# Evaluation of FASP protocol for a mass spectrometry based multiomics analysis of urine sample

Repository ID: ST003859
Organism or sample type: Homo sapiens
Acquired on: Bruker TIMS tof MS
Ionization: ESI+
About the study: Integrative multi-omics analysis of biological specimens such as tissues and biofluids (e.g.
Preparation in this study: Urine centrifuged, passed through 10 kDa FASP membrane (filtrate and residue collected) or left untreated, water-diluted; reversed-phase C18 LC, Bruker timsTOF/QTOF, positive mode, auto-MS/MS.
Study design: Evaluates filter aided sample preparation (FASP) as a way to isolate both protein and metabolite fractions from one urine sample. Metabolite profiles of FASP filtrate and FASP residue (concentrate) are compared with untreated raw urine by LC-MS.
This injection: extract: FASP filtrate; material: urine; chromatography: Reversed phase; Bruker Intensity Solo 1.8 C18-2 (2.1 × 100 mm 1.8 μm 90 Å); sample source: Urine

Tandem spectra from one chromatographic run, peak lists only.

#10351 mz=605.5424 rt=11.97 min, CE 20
#Peak m/z,RelativeIntensity
41.038,10000
144.992,1875
151.146,8540
181.023,4583
183.078,1875
210.239,1875
210.859,1875
218.116,7500
268.186,9585
291.927,1875
338.956,4375
342.708,1875
348.311,1875
385.313,1875
462.111,1875
472.876,1875
499.518,1875
501.884,3750
505.592,1875
511.134,1875
541.623,1875
572.560,6250
605.538,9165

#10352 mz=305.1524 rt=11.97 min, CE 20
#Peak m/z,RelativeIntensity
91.052,4208
130.999,7497
136.085,6314
141.815,1184
155.847,1184
161.038,1184
173.044,2894
212.230,5000
220.979,7234
222.078,5131
249.123,3157
250.994,1184
267.065,1184
271.776,1184
305.152,10000

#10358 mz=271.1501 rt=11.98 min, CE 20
#Peak m/z,RelativeIntensity
40.048,1476
40.104,1476
44.049,10000
45.740,1476
50.059,1476
57.115,1476
79.549,1476
82.776,1639
89.085,1476
102.720,1476
105.068,5244
158.104,8032
167.455,1476
178.345,1476
184.058,1476
195.132,7705
210.134,4917
214.164,1968
226.740,1476
242.580,1476
254.245,9673

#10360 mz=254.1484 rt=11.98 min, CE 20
#Peak m/z,RelativeIntensity
55.016,6875
57.072,9844
77.044,5625
86.099,10000
121.059,1406
131.045,7188
131.081,5156
137.029,1406
180.065,9375
218.834,1406

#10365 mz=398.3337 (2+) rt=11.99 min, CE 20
#Peak m/z,RelativeIntensity
40.969,4099
41.037,8276
43.054,4836
45.033,10000
46.065,9263
53.043,3936
60.080,2952
61.038,3196
69.069,4099
71.085,3032
73.028,4016
85.100,3689
86.094,6475
121.061,5981
123.068,8032
124.995,3770
164.918,2295
165.096,3606
165.125,4426
184.070,4016
215.063,2458
247.091,2622
264.265,4426
265.290,2788
319.188,1311
379.294,1639
380.159,3770
400.237,2705

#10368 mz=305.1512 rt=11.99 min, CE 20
#Peak m/z,RelativeIntensity
42.103,1476
55.053,3770
57.068,7871
79.574,1476
80.621,1476
83.158,1476
84.260,1476
87.044,8032
101.007,1476
102.720,1476
126.020,5576
127.293,1476
130.726,1476
152.118,1476
163.481,1476
164.919,4590
185.143,10000
185.742,1476
192.642,1476
219.176,6230
247.134,6064
252.024,1476
289.480,1476

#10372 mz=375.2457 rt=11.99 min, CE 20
#Peak m/z,RelativeIntensity
45.036,1323
100.086,221
102.049,221
108.010,907
150.947,221
203.758,221
232.104,613
241.959,221
245.046,760
279.710,221
286.820,221
291.755,221
304.197,711
312.287,833
359.839,221
375.244,10000

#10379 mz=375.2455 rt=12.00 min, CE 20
#Peak m/z,RelativeIntensity
43.053,704
55.915,219
135.889,219
153.985,219
177.859,219
186.132,825
198.112,219
199.129,801
239.250,219
261.317,219
278.206,922
279.818,219
283.180,219
294.856,219
321.808,219
361.200,219
375.244,10000

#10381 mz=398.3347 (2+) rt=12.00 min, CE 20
#Peak m/z,RelativeIntensity
41.037,2849
43.017,3162
45.033,10000
55.053,1503
57.069,7563
71.069,2747
71.084,5132
87.044,2642
93.067,2177
105.070,2487
118.920,2020
138.092,1865
183.000,2020
184.071,6787
184.096,1295
205.191,2228
207.080,1243
249.182,2073
250.248,1814
262.151,1554
271.150,2487
309.276,2487
317.032,2280
318.170,1658
320.878,1761
354.164,1503
362.217,2435
478.322,2228

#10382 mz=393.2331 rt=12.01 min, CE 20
#Peak m/z,RelativeIntensity
43.055,3906
67.053,4062
96.892,703
121.099,2734
124.998,3672
129.001,703
155.010,1875
156.014,3984
166.058,1016
184.069,10000
186.115,703
255.904,703
261.216,2266
264.264,6641
278.196,2969
291.750,703
304.169,703
348.162,1797
385.665,703

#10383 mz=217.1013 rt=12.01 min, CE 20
#Peak m/z,RelativeIntensity
53.947,7734
70.957,10000
72.904,1698
78.869,1698
116.060,9058
116.096,1698
119.083,8301
126.996,1698
158.049,8301
166.166,1698

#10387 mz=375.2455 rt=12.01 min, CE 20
#Peak m/z,RelativeIntensity
40.040,144
62.931,144
116.942,144
193.201,144
196.078,367
237.096,479
286.219,144
293.306,144
313.300,479
316.663,144
324.152,144
327.790,144
330.171,782
375.246,10000

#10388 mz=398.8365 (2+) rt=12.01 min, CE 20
#Peak m/z,RelativeIntensity
41.038,2024
45.033,4495
53.037,2551
53.755,364
57.069,4900
59.053,364
61.039,2754
64.574,364
65.549,364
67.054,1984
96.805,364
124.998,1335
137.095,2307
165.090,2267
184.071,10000
227.126,2186
251.256,1821
262.256,1821
263.247,1538
264.265,2227
271.150,2793
318.170,769
322.149,2510
325.904,1133
401.873,810
478.329,1255
480.332,729
610.591,769

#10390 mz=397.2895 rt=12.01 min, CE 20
#Peak m/z,RelativeIntensity
43.054,4272
45.033,10000
46.064,2688
57.070,2688
57.692,441
58.074,2158
61.038,2467
69.069,396
70.653,396
81.069,2688
98.984,1498
184.022,969
184.072,4185
185.067,1674
199.019,1630
240.879,1013
262.246,1278
264.268,2246
272.157,1807
298.220,1718
299.631,396
310.109,1498
318.165,2202
319.194,1278
338.967,881

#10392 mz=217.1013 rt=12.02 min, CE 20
#Peak m/z,RelativeIntensity
89.897,2250
114.982,10000
152.176,2250
163.151,2250

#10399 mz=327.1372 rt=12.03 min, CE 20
#Peak m/z,RelativeIntensity
44.051,857
45.032,10000
55.053,3713
55.939,3618
57.070,4285
58.073,4951
89.064,4189
112.433,857
117.393,857
128.317,857
141.516,857
142.073,4285
150.629,857
165.088,2856
196.071,4094
251.015,4761
281.144,4189
327.141,1143

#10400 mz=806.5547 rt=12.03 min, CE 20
#Peak m/z,RelativeIntensity
184.071,2761
289.010,2837
462.814,4031
469.264,1567
495.130,1716
582.360,2686
596.525,1716
601.516,1268
619.520,1567
619.554,2313
623.489,4253
624.490,2388
624.555,1940
625.510,2239
626.519,1418
706.515,1493
721.060,2537
747.490,2910
749.493,1865
750.570,1940
760.159,3582
780.549,1418
781.547,1567
786.589,2537
794.256,2986
804.566,2761
804.892,2462
806.554,10000

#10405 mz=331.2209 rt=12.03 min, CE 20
#Peak m/z,RelativeIntensity
51.055,1384
55.053,8154
62.989,5845
71.917,1384
82.943,5386
83.078,1384
99.885,1384
111.104,1384
130.976,5229
155.079,3999
184.152,1384
195.181,1384
199.988,1384
289.034,4614
314.006,1384
331.218,10000

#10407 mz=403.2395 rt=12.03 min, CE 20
#Peak m/z,RelativeIntensity
40.048,1267
75.020,1267
76.916,1267
82.063,7324
156.806,1267
164.901,7183
165.119,10000
178.938,6899
182.874,1267
211.750,1267
264.265,8730
271.209,6621
277.001,1267
310.341,1267
361.037,4929
376.174,1267
403.242,8872

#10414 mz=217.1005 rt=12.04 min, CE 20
#Peak m/z,RelativeIntensity
46.018,2368
83.078,2368
101.888,2368
112.924,2368
141.000,10000
195.111,2368
203.099,2368
209.906,2368

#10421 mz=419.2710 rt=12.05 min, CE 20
#Peak m/z,RelativeIntensity
57.069,2639
77.937,552
82.955,552
91.054,3926
101.918,552
113.114,552
121.030,798
121.098,2639
155.009,2576
189.001,1779
206.140,2639
222.026,552
227.159,2393
241.055,552
281.812,552
294.878,552
312.299,2086
319.277,2515
322.841,2086
339.338,552
353.664,552
354.250,552
357.077,1902
366.952,552
383.717,552
401.233,552
419.266,10000

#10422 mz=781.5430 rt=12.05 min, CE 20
#Peak m/z,RelativeIntensity
86.094,1237
104.106,751
119.054,736
146.979,515
184.071,10000
302.138,560
322.342,515
466.239,398
478.006,589
516.218,309
575.501,324
577.511,442
578.525,471
584.285,663
593.225,515
597.482,1016
598.495,339
599.484,589
696.209,634
705.225,427
758.557,280
759.565,412
760.310,589
779.496,604
781.553,810

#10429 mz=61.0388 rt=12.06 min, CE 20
#Peak m/z,RelativeIntensity
51.761,10000

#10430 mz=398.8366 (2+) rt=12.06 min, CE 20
#Peak m/z,RelativeIntensity
45.033,8613
55.053,1875
57.070,10000
60.274,625
61.037,2986
69.056,625
95.070,4514
98.981,2014
114.029,3264
120.621,2639
121.060,1389
125.000,3818
126.060,5972
160.948,1736
165.090,2847
177.109,3333
184.070,4792
187.074,2708
211.146,1180
231.135,2361
262.250,6665
263.198,2986
264.269,5625
278.037,1875
294.004,2917
322.211,2778
334.169,2986
401.164,2639

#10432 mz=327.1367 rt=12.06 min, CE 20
#Peak m/z,RelativeIntensity
40.615,804
45.032,10000
48.079,804
49.013,804
54.941,804
55.018,5713
85.247,804
87.443,804
89.060,2678
98.479,804
124.027,804
125.021,3660
137.058,3750
153.770,2769
161.113,1250
166.120,2947
172.986,3572
211.060,4465
213.754,893
269.135,2678
311.199,2769

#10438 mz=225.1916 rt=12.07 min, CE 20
#Peak m/z,RelativeIntensity
61.040,10000
67.963,1343
91.956,1343
94.934,1343
149.093,9551
169.113,1343
169.197,1343
197.111,1343
223.152,1343
225.192,7017

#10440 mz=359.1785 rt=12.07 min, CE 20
#Peak m/z,RelativeIntensity
41.039,10000
60.043,6924
93.956,1154
105.078,1154
123.532,2435
130.046,5386
143.121,1154
147.940,1154
152.242,1154
155.090,1154
158.052,1154
177.607,1154
199.686,1154
261.826,1154
266.572,1154
267.821,1154
291.240,1154
297.217,6538
311.084,6665
341.164,5771
359.182,10000

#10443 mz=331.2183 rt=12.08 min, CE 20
#Peak m/z,RelativeIntensity
45.033,10000
105.133,1698
126.021,9814
141.935,1698
162.914,1698
165.050,10000
193.160,6415
195.109,5661
253.195,1698
268.869,2075
273.144,4530
276.874,8110
280.710,1698
291.777,1698
293.131,1698
307.975,1698
322.892,1698

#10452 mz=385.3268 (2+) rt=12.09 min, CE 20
#Peak m/z,RelativeIntensity
42.535,1475
43.053,7705
45.574,1475
45.759,1475
47.634,1475
48.191,1475
54.697,1475
55.053,8193
57.069,7866
69.965,1475
75.555,1475
79.496,1475
94.223,1475
101.310,1475
137.890,1475
153.054,6064
167.390,1475
178.131,7866
184.071,10000
186.170,1639
220.208,1475
223.772,1475
262.462,1475
287.201,7378
293.103,2949
294.252,1475
299.821,1475
387.189,9340

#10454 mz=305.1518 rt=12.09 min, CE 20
#Peak m/z,RelativeIntensity
43.018,10000
47.037,919
68.996,4897
75.982,919
129.015,6226
138.999,3877
157.009,3979
174.999,4490
182.114,3572
184.882,2959
198.104,919
263.079,919
285.348,919
292.809,919
305.151,4285

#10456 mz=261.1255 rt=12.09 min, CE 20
#Peak m/z,RelativeIntensity
57.068,4456
72.934,4355
79.041,891
90.946,3762
91.052,3169
91.111,990
141.023,3665
209.269,891
258.002,891
261.125,10000

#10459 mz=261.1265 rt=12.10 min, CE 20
#Peak m/z,RelativeIntensity
107.046,3442
144.903,2078
146.105,2727
184.036,584
195.878,1039
251.862,584
261.128,10000

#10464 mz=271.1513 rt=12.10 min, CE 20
#Peak m/z,RelativeIntensity
58.066,10000
152.933,5200
161.130,4133
165.088,5200
166.120,3333
185.982,5469
206.823,4934
214.909,1200

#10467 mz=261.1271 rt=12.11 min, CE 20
#Peak m/z,RelativeIntensity
127.052,523
130.079,1976
158.966,523
178.974,2500
226.797,523
261.131,10000

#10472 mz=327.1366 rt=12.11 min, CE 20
#Peak m/z,RelativeIntensity
45.034,10000
45.982,1267
54.004,1267
57.067,9155
61.039,6621
71.957,1267
72.354,1267
75.380,1267
83.084,6338
90.097,1267
133.017,1267
134.993,1267
148.061,7607
150.864,1267
152.801,1267
177.943,1267
186.093,6196
251.178,8594
253.068,5210
281.129,8027
287.159,1691
312.826,1267
327.136,8594

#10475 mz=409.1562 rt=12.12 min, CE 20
#Peak m/z,RelativeIntensity
55.053,1801
90.920,360
98.982,1360
127.077,360
135.870,800
145.932,640
149.983,2440
160.062,360
167.954,1600
184.072,3279
184.224,360
261.221,1680
262.251,2759
264.263,1560
265.268,1160
282.153,1040
289.104,1281
304.257,1240
312.849,360
343.360,360
344.106,360
371.070,360
385.467,360
409.157,10000

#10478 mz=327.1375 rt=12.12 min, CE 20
#Peak m/z,RelativeIntensity
41.402,2000
42.824,2000
44.236,2000
45.034,8887
50.835,2000
56.783,2000
69.068,5112
70.052,2000
79.802,2000
84.044,6665
108.456,2000
191.125,2000
208.163,10000
227.763,2000
231.952,2000
232.532,2000
235.168,7998
236.491,2000
266.470,2000
281.132,6221
284.181,2000

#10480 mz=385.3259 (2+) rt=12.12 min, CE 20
#Peak m/z,RelativeIntensity
46.155,1200
52.894,1200
55.054,10000
57.068,5332
67.054,7202
70.661,1200
81.068,5469
90.079,1200
98.948,1200
105.068,5332
126.348,1200
129.928,1200
131.083,7466
135.077,6401
139.667,1200
140.124,1200
146.035,1200
151.545,1200
164.636,1200
175.209,1200
186.754,1200
194.041,1200
205.085,4934
206.974,4399
237.236,5601
251.253,4934
264.270,8267
277.268,6001

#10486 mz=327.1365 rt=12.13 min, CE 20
#Peak m/z,RelativeIntensity
43.053,2271
45.033,10000
54.115,552
67.050,2944
67.963,552
78.382,552
82.480,552
82.700,552
86.786,552
89.059,2393
100.644,552
107.036,552
108.626,552
115.710,552
154.543,552
177.109,1104
209.392,552
209.719,552
234.376,552
255.738,552
311.604,552
319.017,552
327.136,2086

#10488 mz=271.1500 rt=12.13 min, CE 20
#Peak m/z,RelativeIntensity
105.067,10000
152.149,7778
161.142,5557
176.973,1666
213.167,3147
228.229,5371
229.246,1666
263.706,1666

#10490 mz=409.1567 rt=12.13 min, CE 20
#Peak m/z,RelativeIntensity
57.070,318
83.081,159
83.098,129
83.109,136
98.981,68
146.908,220
175.030,341
184.071,735
185.074,167
198.052,318
198.126,68
199.978,250
204.976,220
221.222,68
226.191,68
235.176,144
255.137,182
258.747,68
261.917,68
264.276,334
269.124,68
274.743,68
277.195,228
289.100,296
311.191,379
313.272,591
346.138,68
409.157,10000

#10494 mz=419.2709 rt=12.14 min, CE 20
#Peak m/z,RelativeIntensity
40.918,577
57.069,4038
66.995,577
97.118,577
109.097,3398
131.002,2500
135.975,577
136.049,1346
139.058,2435
166.805,577
167.043,2435
176.854,577
193.022,2115
204.086,1282
211.215,577
213.271,577
217.029,1603
217.129,1410
231.283,577
244.771,577
277.187,577
280.715,577
293.134,2115
313.984,577
321.207,1731
324.951,577
389.199,1218
419.270,10000

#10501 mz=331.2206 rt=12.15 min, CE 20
#Peak m/z,RelativeIntensity
43.017,6440
74.920,1233
172.820,1233
179.083,5615
183.082,4932
195.120,6714
196.853,1233
210.257,1233
215.153,1233
223.115,4246
239.984,3972
247.130,1233
251.258,1233
263.864,1233
291.949,1233
302.680,1233
313.093,1233
321.898,1233
329.663,1233
331.219,10000

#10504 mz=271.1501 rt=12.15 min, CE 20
#Peak m/z,RelativeIntensity
58.071,9414
111.104,1765
118.039,6470
131.961,10000
137.127,1765
166.067,5884
178.077,1765
192.019,1765
199.142,6470
208.960,1765
214.098,1765
254.246,8628
267.970,1765

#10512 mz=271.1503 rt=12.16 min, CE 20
#Peak m/z,RelativeIntensity
43.055,1765
95.084,8433
106.890,1765
128.050,1765
143.085,8037
172.067,1765
247.718,1765
254.237,10000
262.284,1765

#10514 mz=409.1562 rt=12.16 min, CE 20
#Peak m/z,RelativeIntensity
57.067,126
81.069,226
86.095,133
124.997,133
145.076,92
184.070,123
195.124,99
231.168,123
245.069,113
262.249,113
262.824,85
263.264,133
289.098,140
409.157,10000

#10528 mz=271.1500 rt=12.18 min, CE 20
#Peak m/z,RelativeIntensity
55.932,5557
65.037,7778
132.903,4443
185.175,1428
240.162,1428
251.195,4285
252.228,6826
254.245,10000

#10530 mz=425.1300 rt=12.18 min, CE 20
#Peak m/z,RelativeIntensity
40.961,1488
52.010,197
53.037,306
63.056,197
81.068,875
89.118,197
94.087,197
101.095,197
117.870,197
133.102,1050
136.083,481
138.091,1356
182.993,1072
185.098,1006
209.055,853
219.171,700
240.126,722
271.149,788
276.855,525
306.095,1094
331.200,481
344.188,503
345.188,1248
346.889,438
380.180,678
409.206,897
417.313,481
425.131,10000

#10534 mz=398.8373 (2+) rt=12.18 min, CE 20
#Peak m/z,RelativeIntensity
41.615,324
43.061,1942
43.726,324
44.050,1007
45.033,2698
45.040,1870
57.071,2266
58.578,324
60.587,324
73.946,324
79.675,324
91.053,2338
92.246,324
97.239,324
102.720,324
106.215,324
120.903,324
161.076,1079
166.103,1763
184.072,10000
222.155,1726
229.158,863
262.251,1223
264.266,6548
265.275,1583
319.191,792
478.330,792
530.894,360

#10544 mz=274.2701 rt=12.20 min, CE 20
#Peak m/z,RelativeIntensity
44.048,9614
49.049,1731
57.072,5190
68.047,4038
72.087,1731
104.936,1731
106.880,1731
133.031,1731
146.085,10000
151.065,1731
155.000,1731
171.214,1731
172.907,1731
196.148,7886
231.084,4038
239.909,1731
267.703,1731
274.267,4614

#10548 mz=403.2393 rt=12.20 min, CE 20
#Peak m/z,RelativeIntensity
57.033,9312
69.031,3628
95.953,883
105.072,10000
109.086,2549
121.063,8921
130.971,883
155.138,2451
177.880,2646
244.031,883
276.084,883
284.350,883
294.683,883
301.042,883
312.294,3333
324.951,883
361.735,6470
391.937,883
403.240,4509
